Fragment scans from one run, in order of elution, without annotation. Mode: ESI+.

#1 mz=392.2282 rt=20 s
# + (below 10%)
95.114 109.035 123.141 125.164 127.134 131.005 141.152 143.136 149.108 153.124 155.092 167.167 171.076 185.033 237.202 262.233 279.179 280.199 315.244 325.323 332.337 341.362 347.362 356.294
# ++ (10-40%)
97.068 99.043 101.028 111.111 113.058 114.946 157.063 169.102 329.213 357.211
# +++ (above 40% of base peak)
374.364 375.235

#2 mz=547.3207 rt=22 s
# + (below 10%)
299.133 327.156 341.239 359.199 361.293 362.200 415.354 524.879
# ++ (10-40%)
269.217 279.255 285.172 303.136 343.251 373.289 374.363 389.252 405.311 427.293 447.240 449.186 459.256 470.422 471.387 485.310 487.388 489.267 501.405 503.250 511.429 512.292 515.365 532.367
# +++ (above 40% of base peak)
417.218 528.812 529.508 530.414

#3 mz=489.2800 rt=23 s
# + (below 10%)
123.065 137.126 153.002 243.136 267.225 269.241 281.299 284.813 313.133 315.365 343.068 357.293 385.196 391.345 408.277 412.251 413.164 415.217 425.298 426.452 428.506 444.421 453.353 455.358 480.140
# ++ (10-40%)
359.251 369.206 401.266 429.264 431.207 443.304 445.334 454.343
# +++ (above 40% of base peak)
471.240 472.260 480.837

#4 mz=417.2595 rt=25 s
# + (below 10%)
95.087 97.095 99.120 101.123 109.126 111.135 113.058 123.159 127.093 139.126 141.113 153.105 157.101 169.159 183.189 212.940 227.120 255.191 288.338 313.195 330.139 341.136 343.154 355.243 358.029 372.358 373.219 382.465 399.487
# ++ (10-40%)
383.267
# +++ (above 40% of base peak)
401.109

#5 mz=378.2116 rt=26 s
# + (below 10%)
83.072 95.106 117.135 124.883 131.069 166.850 169.192 171.199 199.044 250.010 280.255 287.327 311.321 315.347 327.245 333.185 342.303
# ++ (10-40%)
85.110 101.091 111.141 113.109 121.157 123.116 141.110 155.030 159.168 231.122 318.319 343.242
# +++ (above 40% of base peak)
97.052 99.046 115.147 157.121 248.012 360.300 361.229

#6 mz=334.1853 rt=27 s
# + (below 10%)
123.129 127.124 128.995 137.126 139.102 141.076 155.185 167.168 173.133 187.141 204.165 215.180 218.995 225.286 243.092 257.153 259.210 267.288 270.229 271.302 276.269 276.984 289.283 298.304 299.197
# ++ (10-40%)
101.099 109.134 111.096 113.143 115.146 131.061 149.192 157.115 169.128 316.198
# +++ (above 40% of base peak)
317.179

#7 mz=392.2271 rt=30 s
# + (below 10%)
101.107 109.123 125.138 127.019 137.053 141.188 149.068 150.098 153.114 169.131 215.236 242.822 262.226 279.249 280.228 315.150 317.205 325.279 330.225 332.232 347.280 356.223 373.299 384.232
# ++ (10-40%)
97.071 99.131 111.050 113.127 115.143 123.042 157.052 329.251 341.233 357.265
# +++ (above 40% of base peak)
374.241 375.159

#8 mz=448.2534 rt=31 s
# + (below 10%)
109.033 111.070 125.047 139.182 151.141 155.146 171.126 181.157 185.120 187.134 204.123 225.200 227.188 243.069 301.205 381.251 385.290 395.230 397.257 401.488 403.304 429.345 432.179
# ++ (10-40%)
97.054 99.037 113.120 115.142 123.015 141.061 157.040 169.075 318.216 371.189 413.134 430.236
# +++ (above 40% of base peak)
431.217

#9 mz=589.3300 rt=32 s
# ++ (10-40%)
123.161 253.275 257.197 269.194 273.177 299.214 303.283 311.224 327.233 343.257 358.384 359.324 371.286 373.207 375.202 397.241 399.362 403.428 429.294 441.382 457.302 469.371 491.093 501.325 512.549 513.378 515.225 529.341 531.319 545.453 553.321 554.338 570.666
# +++ (above 40% of base peak)
459.383 571.498 572.476

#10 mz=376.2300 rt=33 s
# + (below 10%)
85.071 95.098 101.095 109.143 111.102 115.125 123.129 127.113 139.170 141.053 153.142 155.188 169.125 171.051 181.198 183.091 185.107 214.982 229.158 246.214 288.252 299.139 301.155 313.210 316.242 317.116 325.148 331.209 340.118
# ++ (10-40%)
97.092 99.086 113.042 358.253
# +++ (above 40% of base peak)
157.027 341.199 359.118

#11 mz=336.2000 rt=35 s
# + (below 10%)
99.095 109.122 113.128 115.118 125.093 127.103 131.063 137.131 141.187 157.128 159.134 164.121 181.131 185.093 221.243 222.267 224.275 245.204 249.208 259.305 262.285 269.339 272.291 278.186 279.183 280.322 282.159 285.263 290.275 294.347 301.246 308.246
# ++ (10-40%)
248.190 276.168 319.227
# +++ (above 40% of base peak)
318.238

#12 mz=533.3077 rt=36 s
# + (below 10%)
245.187 255.114 271.078 289.058 327.192 329.263 333.281 341.154 359.354 360.169 361.169 419.226 431.277 439.315 456.369 459.248 469.473 470.471 471.519 488.345 489.385 527.262
# ++ (10-40%)
343.104 403.312 413.256 435.284 445.345 473.232 475.272 487.422 497.130 498.206 521.884
# +++ (above 40% of base peak)
515.220 516.264 524.836

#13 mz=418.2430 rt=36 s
# ++ (10-40%)
94.125 106.147 106.881 234.761 413.032
# +++ (above 40% of base peak)
99.044 109.064 109.101 123.080 147.115 259.976 291.125 335.735 382.252 402.404

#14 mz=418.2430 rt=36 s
# + (below 10%)
99.118 151.199 158.175 161.116 183.213 213.105 233.258 249.185 255.246 261.207 271.297 283.047 289.243 293.244 299.190 302.831 305.149 307.382 319.252 321.108 331.337 342.242 345.236 361.218 363.443 374.286 375.269 377.341 387.340 391.419
# ++ (10-40%)
275.219 359.307 383.374 384.346
# +++ (above 40% of base peak)
401.314 402.265

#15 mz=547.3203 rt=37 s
# + (below 10%)
197.084 227.165 243.231 249.222 267.157 271.167 287.267 289.171 324.984 329.240 343.279 347.326 355.271 375.243 385.382 389.262 405.371 415.329 431.270 499.496 501.361 503.433
# ++ (10-40%)
359.106 427.323 449.290 453.371 459.320 470.336 471.445 487.306 489.345
# +++ (above 40% of base peak)
417.367 512.155 528.806 529.438 530.341

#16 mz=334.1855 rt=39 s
# + (below 10%)
73.106 111.054 125.156 131.091 137.141 139.178 141.163 145.111 153.109 155.200 187.203 204.182 215.225 243.147 246.276 257.136 260.159 267.289 271.151 276.203 288.329 306.310
# ++ (10-40%)
97.109 101.056 109.054 113.142 115.109 123.144 149.094 157.113 167.098 171.215 289.264 299.306 316.296
# +++ (above 40% of base peak)
317.201

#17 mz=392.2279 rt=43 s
# + (below 10%)
95.117 101.099 109.148 125.112 127.046 139.091 141.180 149.148 150.195 153.175 167.154 169.205 179.166 279.279 315.379 317.016 325.134 341.290 346.241 347.215 384.301
# ++ (10-40%)
97.118 99.039 111.114 113.078 115.072 123.144 157.085 171.122 262.211 280.165 329.229 332.275 357.250
# +++ (above 40% of base peak)
374.325 375.186

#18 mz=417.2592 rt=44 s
# + (below 10%)
99.110 113.040 115.076 123.070 125.125 127.125 137.102 139.120 141.120 153.150 157.114 165.163 169.204 171.146 183.202 197.113 215.193 283.256 288.202 343.291 351.264 358.236 360.357 367.253 399.196 403.455
# ++ (10-40%)
341.272 355.194 373.042 383.101 400.402
# +++ (above 40% of base peak)
401.203

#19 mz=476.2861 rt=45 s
# + (below 10%)
112.902 113.987 137.076 157.080 176.978 181.175 234.910 237.005 291.037 307.261 329.064 346.221 351.051 357.072 363.203 373.218 377.247 379.167 389.148 400.177 401.394 403.178 413.240 415.300 416.324 419.275 441.272
# ++ (10-40%)
123.095 347.274 417.231 431.150 433.369 442.292 458.529
# +++ (above 40% of base peak)
459.293 460.266

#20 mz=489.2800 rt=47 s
# + (below 10%)
169.160 211.062 245.096 255.188 267.200 283.088 284.142 299.176 319.167 329.263 333.076 371.227 375.249 377.146 399.203 412.311 427.288 455.388 470.549 481.411
# ++ (10-40%)
357.167 359.230 369.097 391.124 401.308 426.212 429.239 431.239 443.282 444.227 445.314 453.327 454.259
# +++ (above 40% of base peak)
471.311 472.270 480.802

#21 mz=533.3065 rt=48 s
# + (below 10%)
197.021 255.077 329.273 347.296 359.199 361.218 375.394 387.264 389.297 391.246 401.195 417.234 419.159 429.269 433.318 458.333 459.242 487.273 497.354
# ++ (10-40%)
343.268 345.271 403.223 413.056 435.111 445.407 457.251 470.316 473.214 475.271 489.231 498.263 521.890
# +++ (above 40% of base peak)
515.326 516.257 524.768 533.313

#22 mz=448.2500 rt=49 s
# + (below 10%)
101.013 111.135 125.110 127.061 131.026 137.136 141.129 153.199 155.026 165.158 179.207 181.139 187.057 229.127 301.109 357.279 371.273 381.268 385.265 388.081 395.272 403.297
# ++ (10-40%)
97.046 99.032 109.080 113.027 115.023 123.040 157.055 169.078 204.173 318.219 397.195 413.207 430.110
# +++ (above 40% of base peak)
431.179

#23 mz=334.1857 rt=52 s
# + (below 10%)
73.101 95.127 127.065 131.157 137.063 139.049 141.122 153.130 155.150 180.218 181.140 187.221 189.172 204.095 215.089 225.164 229.047 243.139 246.145 258.996 267.020 271.333 274.213 276.231 283.228
# ++ (10-40%)
97.084 109.125 115.118 149.049 157.175 167.169 169.067 171.119 299.172
# +++ (above 40% of base peak)
316.165 317.156

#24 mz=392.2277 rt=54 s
# + (below 10%)
109.057 125.153 127.066 137.171 139.125 141.054 149.109 153.172 159.056 167.080 169.162 181.121 187.085 215.101 229.228 243.157 304.320 315.180 325.301 347.209 356.314
# ++ (10-40%)
97.112 99.064 111.110 113.108 123.142 157.070 171.122 280.275 329.322 332.245 341.194 357.210 373.303
# +++ (above 40% of base peak)
374.281 375.196

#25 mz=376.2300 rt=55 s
# + (below 10%)
101.081 111.140 113.106 115.151 123.130 125.136 127.141 137.162 141.133 151.124 153.106 155.190 167.142 169.130 171.192 181.214 185.202 195.231 227.200 229.120 246.200 299.131 301.223 313.176 316.254 325.286 330.289 331.189 340.057 357.195
# ++ (10-40%)
97.131 99.092 358.261
# +++ (above 40% of base peak)
157.034 341.209 359.210

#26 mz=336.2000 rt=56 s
# + (below 10%)
95.126 99.128 101.057 109.066 111.140 113.124 123.132 124.127 138.086 155.148 157.155 164.103 173.213 178.144 179.199 185.234 204.070 238.259 248.200 259.318 272.166 273.196 274.240 278.050 285.293 288.114 290.254 291.143 294.266 300.250 301.162
# ++ (10-40%)
115.088 222.206 276.153
# +++ (above 40% of base peak)
318.219 319.190

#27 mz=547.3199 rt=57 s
# + (below 10%)
123.080 289.255 293.185 343.311 361.230 399.102
# ++ (10-40%)
197.153 273.179 357.176 373.290 377.109 401.270 403.215 427.031 429.144 431.233 433.266 447.356 449.177 457.300 459.329 470.296 471.323 473.308 484.807 485.496 487.268 489.194 501.355 511.150 538.650
# +++ (above 40% of base peak)
417.299 512.240 528.833 529.466 530.368

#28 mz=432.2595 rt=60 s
# + (below 10%)
113.086 127.153 157.143 181.117 211.101 213.218 237.103 245.303 277.293 287.244 295.264 303.248 305.254 313.237 319.211 323.113 333.067 335.117 343.016 345.187 369.363 370.277 371.223 374.974 382.222 387.411 388.312 391.332 397.351 399.393
# ++ (10-40%)
321.027 373.387 389.213 398.314
# +++ (above 40% of base peak)
415.307 416.320

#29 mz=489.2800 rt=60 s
# + (below 10%)
169.188 181.103 209.123 266.887 270.217 271.162 275.303 287.210 297.228 303.375 341.270 345.324 375.279 389.268 403.277 412.337 415.365 425.442 426.354 427.400 431.358 443.373 444.363 445.407
# ++ (10-40%)
283.198 357.239 359.224 369.253 391.216 401.209 429.278 453.336 454.321
# +++ (above 40% of base peak)
471.223 472.279 480.840

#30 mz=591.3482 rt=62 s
# + (below 10%)
245.111 289.154 343.378 359.342 363.365 385.258 405.293 418.286 447.310 514.056 545.423 547.347
# ++ (10-40%)
255.174 269.084 329.253 347.245 351.252 389.420 401.278 403.381 445.384 459.287 471.145 475.304 487.296 493.270 503.359 515.385 517.338 529.418 531.357 533.302 556.334 574.374
# +++ (above 40% of base peak)
461.327 573.269

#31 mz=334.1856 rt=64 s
# + (below 10%)
121.146 125.053 127.103 131.060 155.102 165.162 185.142 187.102 199.166 204.161 251.288 259.115 276.330 283.145 288.341 298.352
# ++ (10-40%)
99.071 101.079 113.032 123.163 139.048 149.133 157.095 167.145 169.191 171.053 215.170 243.294 257.236 271.266 274.241 289.313 299.231
# +++ (above 40% of base peak)
115.091 316.276 317.169

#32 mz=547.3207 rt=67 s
# + (below 10%)
123.112 267.228 285.298 343.142 345.396 357.174 359.222 361.258 373.299 374.266 387.229 401.274 403.341 415.273 443.179 447.321 449.065 453.072 472.400 473.522 484.451 485.376 496.438 501.303 503.409
# ++ (10-40%)
417.257 427.252 459.269 471.250 487.219 489.291 511.466 512.313
# +++ (above 40% of base peak)
529.204 530.266 547.313

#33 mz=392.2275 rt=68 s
# + (below 10%)
101.137 109.113 125.105 127.093 141.164 153.083 169.165 173.100 181.145 185.033 214.914 219.250 262.214 278.219 279.263 280.213 315.227 329.189 332.044 334.289 341.177 347.351 356.281
# ++ (10-40%)
97.087 99.134 111.058 113.040 115.135 123.146 149.041 157.077 170.987 357.263 373.239
# +++ (above 40% of base peak)
374.313 375.247

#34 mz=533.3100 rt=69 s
# + (below 10%)
197.131 255.247 271.211 335.184 345.355 360.230 363.245 387.365 401.378 417.294 419.236 433.174 439.264 459.295 461.485 470.520 471.471 472.652 521.613
# ++ (10-40%)
343.247 347.206 403.310 413.163 435.156 445.330 457.244 473.346 475.351 487.333 489.285 497.258 498.343 514.697
# +++ (above 40% of base peak)
515.349 516.287 524.865

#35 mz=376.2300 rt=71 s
# + (below 10%)
109.083 111.045 115.085 121.146 123.111 125.036 127.125 137.081 139.106 141.144 153.199 167.116 169.126 171.146 174.986 185.168 189.217 195.233 215.179 227.204 229.204 246.175 285.133 299.184 301.233 313.243 316.283 325.230 331.276 357.422
# ++ (10-40%)
97.116 113.075
# +++ (above 40% of base peak)
99.079 157.082 341.162 359.239

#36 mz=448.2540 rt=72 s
# + (below 10%)
111.039 125.093 127.158 137.173 139.156 153.189 155.148 165.136 171.092 183.168 185.118 187.130 215.056 229.133 301.199 373.116 381.312 385.300 395.233 397.263 403.348 412.358 432.177
# ++ (10-40%)
97.060 109.079 115.057 123.091 141.023 157.055 169.122 204.188 318.248 371.169 413.343 430.207
# +++ (above 40% of base peak)
431.270

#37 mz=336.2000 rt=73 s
# + (below 10%)
95.087 97.120 99.115 101.111 113.117 115.108 124.129 138.063 157.128 164.140 167.203 178.173 180.178 181.123 192.219 197.127 206.131 218.162 222.280 247.229 262.274 275.196 285.152 290.266 291.202 292.257 308.323
# ++ (10-40%)
123.148 131.116 276.169 278.248 300.254 301.228 319.136
# +++ (above 40% of base peak)
318.224 336.197

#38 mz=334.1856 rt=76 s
# + (below 10%)
125.157 127.139 131.102 139.007 141.184 143.139 155.126 181.105 185.086 187.075 204.107 225.134 229.173 247.224 259.093 271.168 274.187 288.342 298.335
# ++ (10-40%)
99.105 109.120 111.028 113.114 115.128 123.090 149.136 157.140 167.124 169.109 171.082 215.225 299.131
# +++ (above 40% of base peak)
97.083 101.083 316.221 317.204

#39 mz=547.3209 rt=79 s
# + (below 10%)
133.126 169.097 181.164 229.267 285.245 303.242 305.265 319.254 327.251 359.185 361.342 362.389 375.266 387.304 405.312 416.450 427.369 435.304 441.500 447.367 471.431 473.411 484.406 485.459 511.449 538.786
# ++ (10-40%)
417.287 449.248 459.433 487.298 489.384 501.371 503.249 512.387
# +++ (above 40% of base peak)
529.232 530.413

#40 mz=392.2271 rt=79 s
# + (below 10%)
95.130 101.026 109.068 125.135 127.131 141.062 153.176 161.203 167.125 181.077 195.177 262.248 280.251 315.224 317.201 341.087 346.404 348.335 350.293 356.265
# ++ (10-40%)
99.033 111.069 113.008 115.112 123.024 149.124 157.160 169.107 171.063 329.134 332.157 347.245 357.241 392.228
# +++ (above 40% of base peak)
374.254 375.162

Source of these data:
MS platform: LTQ Velos ETD
Run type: blank
Method: LC-MS/MS lipidomics, positive mode
Data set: Undiagnosed Disease Network Study Results, Plasma lipidomics and metabolomics
Tags: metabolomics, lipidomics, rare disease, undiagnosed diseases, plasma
